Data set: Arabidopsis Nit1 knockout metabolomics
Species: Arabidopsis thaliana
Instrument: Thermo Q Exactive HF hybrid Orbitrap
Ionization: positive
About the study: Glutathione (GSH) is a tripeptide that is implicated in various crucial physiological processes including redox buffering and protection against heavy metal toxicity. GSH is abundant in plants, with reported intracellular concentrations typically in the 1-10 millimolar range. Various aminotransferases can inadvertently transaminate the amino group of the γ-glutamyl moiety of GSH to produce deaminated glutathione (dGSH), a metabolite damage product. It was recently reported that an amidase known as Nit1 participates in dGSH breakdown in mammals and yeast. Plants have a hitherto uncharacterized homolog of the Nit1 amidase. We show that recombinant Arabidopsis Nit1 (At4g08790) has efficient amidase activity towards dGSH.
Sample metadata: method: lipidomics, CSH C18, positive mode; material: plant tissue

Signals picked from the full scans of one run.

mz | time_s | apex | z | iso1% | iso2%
908.8656 | 710 | 7.4e5 | 1 | 79 | 24
971.8564 | 711 | 5.0e5 | 1 | 74 | 19
279.1777 | 711 | 5.6e5 | - | - | -
302.1450 | 712 | 1.4e6 | 1 | 13 | -
941.8892 | 712 | 1.4e6 | 1 | 36 | -
214.0996 | 712 | 1.1e6 | - | - | -
940.8863 | 713 | 1.9e6 | - | - | -
766.7243 | 713 | 1.4e6 | 1 | 48 | 17
850.8387 | 713 | 8.1e5 | 1 | 62 | 27
749.6973 | 714 | 3.8e6 | 1 | 63 | 18
824.8236 | 714 | 3.5e6 | 1 | 62 | 17
915.8739 | 714 | 2.5e6 | - | - | -
551.5561 | 714 | 1.1e6 | 1 | 46 | -
1072.9667 | 714 | 6.5e5 | 1 | 44 | -
613.5716 | 714 | 6.4e5 | 1 | 48 | -
840.6136 | 714 | 5.9e5 | 1 | 53 | -
261.2325 | 714 | 5.7e5 | - | - | -
420.8101 | 714 | 5.6e5 | 2 | 35 | -
1071.9605 | 714 | 5.4e5 | - | - | -
1065.8783 | 714 | 5.0e5 | 1 | 84 | 18
130.1615 | 714 | 5.4e5 | - | - | -
214.1020 | 715 | 1.6e6 | - | - | -
980.7820 | 715 | 7.2e5 | 2 | 97 | -
1127.0636 | 716 | 3.1e6 | 1 | 97 | 39
323.1972 | 716 | 5.9e5 | - | - | -
812.5813 | 716 | 8.9e5 | 1 | 54 | -
406.7944 | 716 | 5.8e5 | 2 | 44 | -
663.4547 | 716 | 5.1e5 | 1 | 35 | -
214.1018 | 717 | 1.2e6 | - | - | -
914.8707 | 718 | 3.7e6 | - | - | -
864.8544 | 718 | 2.5e6 | 1 | 64 | 24
985.8726 | 718 | 1.9e6 | 1 | 69 | 31
890.8706 | 718 | 1.4e6 | 1 | 60 | 28
784.5495 | 718 | 7.8e5 | 1 | 52 | -
217.1953 | 718 | 6.6e5 | - | - | -
392.7786 | 718 | 5.8e5 | 2 | 45 | -
259.2423 | 718 | 5.7e5 | - | - | -
205.1956 | 718 | 5.1e5 | - | - | -
619.6186 | 718 | 4.2e6 | 1 | 48 | 13
1006.9374 | 718 | 1.5e6 | 1 | 97 | 42
238.7209 | 718 | 1.2e6 | 2 | 23 | -
238.9717 | 718 | 9.0e5 | - | - | -
636.6454 | 718 | 8.7e5 | 1 | 47 | -
477.4465 | 718 | 8.3e5 | 1 | 38 | -
327.3051 | 718 | 7.2e5 | 1 | 16 | -
238.7287 | 718 | 7.1e5 | - | - | -
341.3210 | 718 | 6.5e5 | - | - | -
149.1328 | 718 | 6.4e5 | - | - | -
189.1640 | 718 | 6.2e5 | - | - | -
409.3836 | 718 | 5.8e5 | - | - | -
381.3522 | 718 | 5.7e5 | - | - | -
1017.7870 | 718 | 5.3e5 | 2 | 173 | -
531.4934 | 718 | 5.1e5 | - | - | -
238.9794 | 718 | 5.1e5 | - | - | -
203.1797 | 718 | 5.0e5 | - | - | -
921.8416 | 719 | 1.3e6 | 1 | 64 | -
950.8916 | 719 | 8.0e5 | 1 | 44 | -
987.8073 | 720 | 7.4e5 | - | - | -
988.3063 | 720 | 1.5e6 | 2 | 89 | -
545.5091 | 720 | 1.2e6 | 1 | 45 | -
868.6451 | 720 | 1.1e6 | 1 | 50 | -
904.8852 | 720 | 1.1e6 | 1 | 75 | -
434.8256 | 720 | 9.9e5 | 2 | 56 | -
1020.9491 | 721 | 2.8e6 | 1 | 80 | 37
999.8881 | 721 | 5.4e5 | 1 | 57 | -
766.7238 | 721 | 2.6e6 | 1 | 75 | 17
1054.2983 | 722 | 2.1e6 | 2 | 180 | -
261.7364 | 722 | 1.2e6 | 2 | 30 | -
1073.9783 | 722 | 1.2e6 | 1 | 80 | -
261.9871 | 722 | 9.4e5 | - | - | -
1024.3146 | 722 | 7.8e5 | 2 | 156 | -
429.3737 | 722 | 7.3e5 | - | - | -
261.7452 | 722 | 6.9e5 | - | - | -
395.3681 | 722 | 6.1e5 | - | - | -
1117.0448 | 722 | 5.5e5 | 1 | 85 | -
261.9960 | 722 | 5.2e5 | - | - | -
1068.8968 | 722 | 5.2e5 | - | - | -
265.1441 | 722 | 5.2e5 | - | - | -
209.0812 | 722 | 2.8e6 | 1 | 10 | -
968.9180 | 722 | 1.8e6 | 1 | 82 | 25
964.9084 | 722 | 7.0e5 | - | - | -
840.6129 | 722 | 5.6e5 | 1 | 47 | -
687.6818 | 722 | 1.5e6 | 1 | 57 | -
902.8706 | 722 | 9.4e5 | 1 | 69 | -
878.8701 | 722 | 5.8e5 | 1 | 86 | -
1091.3082 | 723 | 2.7e6 | - | - | -
852.8539 | 723 | 1.1e6 | 1 | 51 | 19
1062.3247 | 724 | 1.4e6 | 2 | 104 | -
132.1385 | 724 | 7.8e5 | - | - | -
397.3836 | 724 | 6.4e5 | - | - | -
1113.0111 | 725 | 1.7e6 | 1 | 95 | 47
918.9017 | 725 | 5.0e6 | 1 | 72 | 29
681.6346 | 725 | 3.8e6 | 1 | 53 | 17
1128.3177 | 725 | 3.6e6 | - | - | -
896.6753 | 725 | 1.8e6 | 1 | 55 | -
448.8412 | 725 | 1.4e6 | 2 | 66 | -
1098.8344 | 725 | 1.4e6 | 2 | 167 | -
698.6614 | 725 | 1.2e6 | - | - | -
699.6649 | 725 | 9.9e5 | - | - | -
613.5722 | 725 | 8.5e5 | 1 | 59 | -
1195.1262 | 725 | 6.0e5 | 1 | 89 | -
125.5326 | 725 | 5.0e5 | - | - | -
619.6186 | 725 | 4.3e6 | 1 | 54 | 14
987.8884 | 725 | 1.6e6 | 1 | 97 | -
636.6449 | 725 | 1.5e6 | 1 | 45 | -
897.8422 | 725 | 8.5e5 | 1 | 57 | -
141.0006 | 726 | 4.3e6 | - | - | -
214.1022 | 726 | 1.5e6 | - | - | -
434.8254 | 726 | 5.4e5 | - | - | -
1165.3274 | 726 | 3.6e6 | 2 | 204 | -
1135.8438 | 726 | 1.3e6 | 2 | 133 | -
868.6439 | 726 | 6.0e5 | 1 | 43 | -
1027.9204 | 727 | 3.1e6 | 1 | 83 | 39
766.7239 | 727 | 2.0e6 | 1 | 73 | 19
545.5094 | 727 | 1.3e6 | 1 | 48 | -
445.3682 | 727 | 8.8e5 | 1 | 31 | -
1075.9966 | 727 | 8.1e5 | - | - | -
930.9024 | 727 | 7.3e5 | - | - | -
255.7363 | 727 | 6.5e5 | - | - | -
909.9020 | 727 | 6.0e5 | 1 | 83 | -
395.3682 | 727 | 5.5e5 | - | - | -
341.3213 | 727 | 5.0e5 | - | - | -
1173.8529 | 727 | 2.1e6 | 2 | 114 | -
932.9164 | 727 | 1.5e6 | 1 | 73 | -
1175.3518 | 727 | 1.1e6 | - | - | -
958.9323 | 727 | 6.9e5 | 1 | 86 | -
687.6816 | 728 | 1.4e6 | 1 | 61 | 16
704.7084 | 728 | 5.2e5 | 1 | 56 | -
163.1331 | 728 | 1.8e6 | - | - | -
989.9027 | 728 | 6.1e5 | - | - | -
214.0708 | 728 | 5.6e5 | - | - | -
214.0804 | 728 | 2.0e6 | - | - | -
535.4308 | 728 | 1.5e6 | 1 | 47 | -
1115.0275 | 729 | 3.0e6 | 1 | 97 | 39
462.8571 | 729 | 6.0e5 | 2 | 47 | -
996.9488 | 729 | 1.5e6 | 1 | 72 | -
1036.9807 | 729 | 1.5e6 | 1 | 91 | 37
896.6764 | 729 | 8.2e5 | 1 | 53 | -
448.8411 | 729 | 8.1e5 | 2 | 63 | -
1008.9699 | 729 | 5.7e5 | 1 | 93 | -
613.5720 | 730 | 1.1e6 | 1 | 46 | -
543.4935 | 730 | 7.5e5 | 1 | 45 | -
920.9174 | 730 | 4.9e6 | 1 | 69 | 23
946.9330 | 730 | 1.5e6 | 1 | 73 | 31
619.6185 | 730 | 1.4e6 | 1 | 33 | -
681.6345 | 730 | 1.3e6 | 1 | 64 | -
1015.9195 | 730 | 5.9e5 | - | - | -
1077.0115 | 731 | 1.9e6 | 1 | 88 | 31
214.1022 | 731 | 1.6e6 | - | - | -
232.1199 | 731 | 1.5e6 | - | - | -
160.0231 | 731 | 6.4e5 | - | - | -
397.3836 | 731 | 7.5e5 | 1 | 38 | -
986.9644 | 732 | 3.0e6 | 1 | 79 | 28
687.6821 | 732 | 2.3e6 | 1 | 55 | 14
749.6971 | 732 | 1.3e6 | 1 | 57 | -
958.9330 | 732 | 7.2e5 | 1 | 71 | -
704.7082 | 732 | 6.8e5 | - | - | -
1055.9521 | 732 | 5.6e5 | 1 | 95 | 38
965.9041 | 732 | 5.3e5 | - | - | -
1024.9791 | 732 | 5.2e5 | - | - | -
1091.0276 | 733 | 1.7e6 | 1 | 80 | 37
1037.0019 | 733 | 5.3e5 | 1 | 65 | -
998.9644 | 733 | 4.3e6 | 1 | 78 | 30
1065.0119 | 733 | 1.4e6 | 1 | 102 | -
150.0269 | 734 | 5.3e6 | - | - | -
141.0006 | 734 | 4.5e6 | - | - | -
1038.9962 | 735 | 4.0e6 | 1 | 75 | 32
1079.0274 | 735 | 2.6e6 | 1 | 79 | 33
948.9485 | 735 | 1.2e6 | 1 | 57 | -
988.9802 | 736 | 2.4e6 | 1 | 68 | 27
397.3836 | 736 | 9.1e5 | 1 | 36 | -
1119.0574 | 736 | 6.9e5 | 1 | 90 | 41
149.0302 | 736 | 5.0e5 | - | - | -
850.6190 | 737 | 1.9e6 | 1 | 61 | -
614.5753 | 737 | 6.4e5 | 1 | 12 | -
1093.0433 | 737 | 6.0e5 | 1 | 64 | -
211.1940 | 737 | 1.6e6 | - | - | -
1049.0235 | 737 | 6.9e5 | 1 | 74 | -
213.1913 | 737 | 6.5e5 | - | - | -
225.2096 | 738 | 1.2e6 | - | - | -
976.9809 | 738 | 8.6e5 | 1 | 94 | -
1071.9839 | 738 | 7.0e5 | 1 | 99 | -
1107.0579 | 738 | 2.1e6 | 1 | 86 | -
627.5725 | 738 | 5.0e5 | 1 | 47 | -
1081.0436 | 739 | 8.7e5 | 1 | 80 | -
1017.0117 | 739 | 6.2e5 | 1 | 96 | -
478.3900 | 739 | 5.2e6 | 1 | 33 | 6
367.3365 | 739 | 1.7e6 | 1 | 28 | -
492.4055 | 739 | 1.2e6 | - | - | -
850.6188 | 739 | 1.1e6 | - | - | -
1088.0528 | 739 | 6.3e5 | 1 | 83 | 31
1121.0726 | 739 | 5.4e5 | 1 | 82 | -
1055.0271 | 740 | 2.7e6 | 1 | 82 | 34
1077.0540 | 740 | 1.4e6 | 1 | 94 | -
613.5722 | 740 | 8.9e5 | 1 | 54 | -
698.6617 | 740 | 1.2e6 | 1 | 62 | -
1100.0134 | 740 | 9.8e5 | 1 | 104 | 29
964.9803 | 740 | 7.6e5 | 1 | 76 | 26
681.6347 | 741 | 3.7e6 | 1 | 50 | 17
1005.0118 | 741 | 2.7e6 | 1 | 80 | 29
121.6706 | 741 | 7.6e5 | - | - | -
121.7820 | 741 | 6.7e5 | - | - | -
543.4935 | 741 | 6.3e5 | 1 | 34 | -
1109.0744 | 741 | 9.2e5 | - | - | -
1129.1019 | 741 | 7.5e5 | 1 | 100 | 70
1049.9617 | 742 | 5.1e6 | 1 | 72 | 33
1116.0881 | 742 | 3.0e6 | 1 | 51 | 14
1115.0854 | 742 | 2.7e6 | - | - | -
161.1326 | 742 | 6.4e5 | - | - | -
216.0948 | 742 | 1.3e6 | - | - | -
159.0306 | 742 | 1.2e6 | - | - | -
214.0315 | 742 | 5.3e5 | - | - | -
1083.0586 | 743 | 1.8e6 | 1 | 82 | 41
1033.0432 | 743 | 3.3e6 | 1 | 75 | 35
749.6970 | 743 | 8.5e5 | 1 | 57 | -
619.6186 | 743 | 7.3e5 | 1 | 62 | -
1137.1052 | 744 | 1.2e6 | 1 | 82 | 36
1073.0758 | 744 | 7.5e5 | 1 | 73 | -
1177.1369 | 744 | 1.1e6 | 1 | 95 | -
141.0006 | 745 | 4.8e6 | 1 | 7 | -
131.1626 | 745 | 4.1e6 | 1 | 6 | -
283.2749 | 745 | 5.2e5 | - | - | -
1191.1521 | 746 | 2.3e6 | 1 | 105 | 46
1061.0738 | 746 | 1.3e6 | 1 | 83 | 29
1101.1047 | 746 | 1.4e6 | 1 | 71 | 36
1179.1524 | 747 | 1.3e6 | 1 | 98 | 46
1089.1056 | 748 | 9.4e5 | 1 | 105 | 40
1029.9003 | 748 | 4.9e5 | 1 | 80 | -
279.1740 | 749 | 7.5e5 | - | - | -
1129.1356 | 749 | 6.2e5 | 1 | 101 | -
210.0844 | 749 | 5.6e5 | - | - | -
1157.1672 | 751 | 5.0e5 | 1 | 65 | -
159.0113 | 751 | 1.9e6 | - | - | -
121.0287 | 751 | 5.3e5 | - | - | -
380.2801 | 752 | 2.1e6 | 1 | 27 | -
167.0342 | 752 | 1.4e6 | - | - | -
532.4403 | 752 | 7.7e5 | - | - | -
338.3422 | 752 | 7.4e5 | - | - | -
265.1441 | 752 | 6.5e5 | - | - | -
209.0812 | 752 | 4.2e6 | 1 | 14 | -
191.0706 | 752 | 3.6e6 | 1 | 11 | -
338.2333 | 752 | 7.8e5 | 1 | 13 | -
132.1385 | 754 | 1.1e6 | - | - | -
213.1913 | 754 | 6.5e5 | - | - | -
369.3524 | 754 | 6.3e5 | 1 | 12 | -
149.0168 | 755 | 6.5e5 | - | - | -
214.1057 | 756 | 6.9e5 | - | - | -
214.1019 | 756 | 1.7e6 | - | - | -
163.1331 | 757 | 1.8e6 | - | - | -
279.1740 | 758 | 7.0e5 | - | - | -
149.0312 | 759 | 5.0e5 | - | - | -
236.0722 | 760 | 3.1e6 | - | - | -
323.1971 | 760 | 1.1e6 | 1 | 21 | -
352.2489 | 760 | 9.5e5 | - | - | -
277.9110 | 760 | 5.0e5 | - | - | -
413.2670 | 761 | 4.2e6 | 1 | 25 | 4
156.1134 | 761 | 1.9e6 | 1 | 8 | -
144.1750 | 761 | 1.1e6 | - | - | -
216.9230 | 762 | 2.9e6 | - | - | -
218.9202 | 762 | 8.8e5 | - | - | -
129.1025 | 762 | 7.7e5 | - | - | -
410.8569 | 762 | 5.1e5 | - | - | -
178.0954 | 762 | 5.0e5 | - | - | -
317.1155 | 762 | 2.5e6 | 1 | 18 | 8
430.9145 | 762 | 2.5e6 | - | - | -
247.1670 | 762 | 2.4e6 | 1 | 14 | -
362.9270 | 762 | 2.4e6 | - | - | -
498.9020 | 762 | 1.5e6 | - | - | -
352.8981 | 762 | 1.3e6 | - | - | -
294.9395 | 762 | 1.3e6 | - | - | -
420.8858 | 762 | 1.3e6 | - | - | -
566.8897 | 762 | 1.0e6 | - | - | -
158.9643 | 762 | 9.7e5 | - | - | -
488.8732 | 762 | 8.6e5 | - | - | -
556.8613 | 762 | 7.0e5 | - | - | -
429.2410 | 762 | 7.0e5 | - | - | -
130.1641 | 762 | 5.3e5 | - | - | -
242.1211 | 763 | 2.1e6 | 1 | 9 | -
200.0741 | 763 | 1.2e6 | - | - | -
252.0460 | 763 | 7.8e5 | - | - | -
300.1451 | 763 | 3.1e6 | - | - | -
187.0579 | 763 | 1.8e6 | 1 | 15 | 7
258.0981 | 763 | 1.6e6 | - | - | -
284.9939 | 763 | 1.1e6 | - | - | -
420.9688 | 763 | 5.3e5 | - | - | -
198.9569 | 763 | 1.3e6 | - | - | -
146.1655 | 763 | 8.1e5 | - | - | -
264.9288 | 763 | 7.2e5 | - | - | -
324.2175 | 764 | 2.8e6 | - | - | -
128.9538 | 764 | 2.3e6 | - | - | -
230.1406 | 765 | 6.8e5 | 1 | 13 | -
258.1502 | 765 | 5.3e5 | - | - | -
226.9519 | 765 | 4.8e6 | - | - | -
362.9270 | 765 | 1.2e6 | 1 | 7 | -
430.9146 | 765 | 1.0e6 | 1 | 9 | -
294.9396 | 765 | 6.8e5 | - | - | -
352.8981 | 765 | 6.2e5 | - | - | -
325.2211 | 765 | 5.7e5 | - | - | -
420.8858 | 765 | 5.0e5 | - | - | -
164.9208 | 768 | 1.1e6 | - | - | -
